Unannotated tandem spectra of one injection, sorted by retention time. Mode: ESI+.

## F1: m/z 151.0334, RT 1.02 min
Big peaks: 123.014 118.034 146.032 110.007 105.005 66.020 128.018 100.023 106.003 68.982 | Mid-size peaks: 82.014 147.032 101.024 87.993 124.013 107.000 102.026 58.998 67.021 125.013 86.995 119.034 120.031 103.955 123.039 | Small peaks: 108.143 118.847

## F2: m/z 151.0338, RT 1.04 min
Big peaks: 146.030 123.014 128.019 118.035 105.003 100.023 110.009 82.014 | Mid-size peaks: 86.993 124.014 66.019 128.057 106.005 120.031 107.000 132.955 116.998 131.979 67.934 130.013 96.990 111.013 141.049 143.975 68.984 119.039 125.014 147.032 119.139

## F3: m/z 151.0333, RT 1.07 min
Big peaks: 123.014 146.029 118.034 105.003 128.018 110.009 86.992 68.982 | Mid-size peaks: 100.023 82.013 147.029 66.019 101.025 106.004 124.012 129.019 119.036 123.995 105.903 77.007 88.987 97.988 125.014 118.944 87.012 | Small peaks: 84.960 130.016 69.981 120.031 112.007 141.951

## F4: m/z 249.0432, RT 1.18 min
Big peaks: 129.005 82.997 147.014 190.025 101.008 143.017 161.028 | Mid-size peaks: 119.019 177.023 123.004 113.007 249.045 111.003 189.022 149.013 102.010 94.997 207.039 137.028 144.019 130.006 85.016 145.999 125.007 154.004 179.023 102.024 155.016 162.030 171.016 167.003 139.009 167.022 186.029 195.030 133.034

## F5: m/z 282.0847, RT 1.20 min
Big peaks: 192.056 162.044 147.039 183.050 143.017 | Mid-size peaks: 161.029 173.028 174.044 45.035 73.030 113.009 119.017 139.029 85.028 155.024 203.041 111.002 145.021 129.029 193.056 127.038 127.022 97.031 115.004 131.995 263.062 153.037 116.038 188.968 121.013 165.038 141.058 150.018 194.052 148.045 74.030

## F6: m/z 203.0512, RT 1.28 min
Big peaks: 203.053 | Mid-size peaks: 143.016 161.032 162.033 168.070 168.999 174.028 119.019 79.003 138.018 139.030 123.015 137.045 102.090 97.007 145.030 120.020 | Small peaks: 137.017 177.022 99.042 114.056 132.038 132.074

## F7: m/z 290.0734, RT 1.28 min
Big peaks: 200.043 191.037 98.975 | Mid-size peaks: 155.030 128.024 146.024 110.976 170.032 110.012 201.044 164.020 128.986 173.028 122.923 161.031 152.022 192.038 99.043 107.017 92.013 85.019 87.009 182.996 140.025 182.048 201.005 182.034 | Small peaks: 136.990 156.963 153.033 99.002 149.025 193.033 103.038 140.964 111.043

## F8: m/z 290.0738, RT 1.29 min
Big peaks: 200.043 191.039 155.027 | Mid-size peaks: 98.975 170.031 182.033 110.975 179.039 116.985 158.998 161.027 173.027 192.043 201.009 55.018 101.004 193.034 128.987 122.924 139.928 143.016 145.049 61.995 164.034 199.823 103.999 158.035 99.044 132.957 98.031 165.007 152.022 119.020 73.030 170.122 98.009

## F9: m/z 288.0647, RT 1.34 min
Big peaks: 200.043 191.039 | Mid-size peaks: 209.048 183.048 161.027 192.054 182.035 69.033 155.021 153.038 128.021 173.026 85.030 174.046 177.018 45.041 67.003 97.027 56.965 110.976 61.020 82.961 149.028 94.015 118.008 167.026 101.007 147.039 152.024 179.039 210.967 | Small peaks: 146.020 166.025 99.024 82.998 116.987

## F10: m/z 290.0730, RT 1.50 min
Big peaks: 191.039 200.044 98.975 85.030 | Mid-size peaks: 147.968 186.969 182.035 99.979 161.043 110.978 138.033 238.037 200.068 134.992 57.035 152.958 115.040 164.032 172.108 174.017 110.013 174.044 207.013 101.005 112.989 124.990 198.968 151.032 193.026 143.948 69.032 131.000 163.974 173.036 128.986 179.053

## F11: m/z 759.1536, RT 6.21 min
Big peaks: 407.043 302.994 305.011 435.056 303.998 | Mid-size peaks: 598.114 417.039 260.987 405.048 408.044 284.986 341.007 293.004 303.029 314.997 97.029 184.965 583.018 273.988 329.017 274.997 406.815 244.065 316.004 342.020 436.060 321.004 361.036 265.005 406.039 244.985 301.004 327.013 415.031 597.108 297.988

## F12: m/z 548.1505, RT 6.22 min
Big peaks: 372.099 145.050 277.062 | Mid-size peaks: 271.023 191.071 391.069 247.026 409.087 140.987 191.046 53.056 83.010 109.031 371.953 228.015 229.016 265.044 85.027 211.075 226.998 283.052 69.035 299.028 333.052 307.048 127.040 237.029 201.012 | Small peaks: 289.035 98.977

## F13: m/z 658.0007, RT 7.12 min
Big peaks: 658.003 | Mid-size peaks: 374.983 601.010 600.003 216.041 284.025 373.973 358.988 520.828 525.974 495.000 584.010 509.989 390.961 656.003

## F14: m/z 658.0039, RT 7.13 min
Big peaks: 658.003 | Mid-size peaks: 374.985 216.003 386.982 541.976 437.001 373.979 392.995 465.998 602.028 287.055 389.955 508.977 516.878 361.929 385.963 640.806 | Small peaks: 627.991 655.994 478.652

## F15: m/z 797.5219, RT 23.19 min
Big peaks: 797.523 | Mid-size peaks: 519.290 520.299 99.043 69.033 91.038 135.113 185.040 173.075 207.184 553.275 698.262 794.186 519.336 | Small peaks: 362.199 221.082

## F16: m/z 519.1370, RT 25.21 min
Big peaks: 281.052 147.065 73.045 299.063 167.054 415.034 282.052 91.057 265.025 | Mid-size peaks: 416.034 283.045 168.057 207.030 221.086 208.030 139.111 248.988 45.033 327.182 417.026 149.046 225.038 298.282 299.134 73.032 277.895 148.066 301.063 151.048 359.032 326.965 267.011 347.161 503.114 150.052 254.952

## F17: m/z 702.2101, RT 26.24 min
Big peaks: 223.063 371.103 73.047 355.071 445.119 266.998 281.051 341.017 207.032 268.001 299.065 372.101 446.120 | Mid-size peaks: 282.051 285.008 225.042 356.068 359.028 225.062 167.057 429.086 297.085 147.063 283.051 224.062 298.085 373.091 149.045 361.029 342.025 431.092 357.082 287.012 430.094 300.075 91.056

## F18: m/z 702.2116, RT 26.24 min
Big peaks: 371.101 223.062 355.069 445.119 266.997 429.088 73.046 281.051 341.019 | Mid-size peaks: 224.064 356.073 299.062 285.012 297.081 225.043 446.123 373.106 301.057 282.058 207.034 149.043 372.107 300.063 167.056 225.060 430.082 287.009 91.057 447.113 342.018 359.031 415.032 283.046 268.001 298.088 360.027

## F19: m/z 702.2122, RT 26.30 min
Big peaks: 355.071 371.101 223.063 73.046 281.051 266.999 341.018 372.103 299.061 445.122 285.009 207.033 446.119 356.070 149.044 91.057 | Mid-size peaks: 359.028 297.083 167.055 147.065 429.087 373.100 447.121 225.041 342.019 282.053 268.000 357.066 283.049 225.059 430.091 224.063 226.044 360.032 148.068 286.008

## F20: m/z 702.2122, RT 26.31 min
Big peaks: 371.101 355.069 223.063 281.051 73.047 445.118 266.997 372.102 299.062 341.019 285.011 359.030 429.088 | Mid-size peaks: 297.083 207.031 356.071 446.122 373.099 147.066 225.043 149.044 268.995 342.017 91.057 447.116 282.052 224.066 430.090 300.062 343.013 167.054 431.084 357.068 360.027 267.999 283.047

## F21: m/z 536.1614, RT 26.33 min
Big peaks: 147.066 281.053 299.063 149.046 503.111 73.047 519.143 505.106 282.052 326.968 415.035 300.065 | Mid-size peaks: 504.108 266.999 239.096 344.972 167.054 416.040 297.081 282.280 324.726 221.086 96.090 192.983 281.104 234.118 301.069 520.136 283.286 247.097 283.045 343.011 91.058 208.053 248.988 145.102

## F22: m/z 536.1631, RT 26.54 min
Big peaks: 281.051 147.066 299.062 149.044 282.051 503.106 73.047 265.017 | Mid-size peaks: 536.158 504.107 167.055 520.136 300.064 207.031 221.085 225.044 283.067 326.968 239.093 91.056 301.064 519.143 521.135 283.047 417.031 415.042 505.107 327.964 149.063 284.048 328.961 191.000 284.029 169.060 54.061 148.067

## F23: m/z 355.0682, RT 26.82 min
Big peaks: 73.047 91.057 355.069 285.010 | Mid-size peaks: 267.001 268.974 57.070 339.042 183.058 278.971 250.970 286.003 113.026 260.029 285.956 101.040 150.063 287.986 315.277 109.065 123.044 133.087 278.289 165.874 225.009 176.997 248.988 353.281 272.879 80.057 353.225 225.039 | Small peaks: 241.950 268.999 96.997 223.761

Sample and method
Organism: Nepenthes x ventrata
Instrument: Bruker Daltonics maXis series
Study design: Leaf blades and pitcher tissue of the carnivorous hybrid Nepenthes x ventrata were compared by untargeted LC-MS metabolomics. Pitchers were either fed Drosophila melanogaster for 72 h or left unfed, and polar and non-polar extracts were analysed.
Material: pitcher tissue
Method: diluted 1:10 injection, positive mode
Time: 72 h
Extract: polar (methanol buffer)
Treatment: fed Drosophila melanogaster
Data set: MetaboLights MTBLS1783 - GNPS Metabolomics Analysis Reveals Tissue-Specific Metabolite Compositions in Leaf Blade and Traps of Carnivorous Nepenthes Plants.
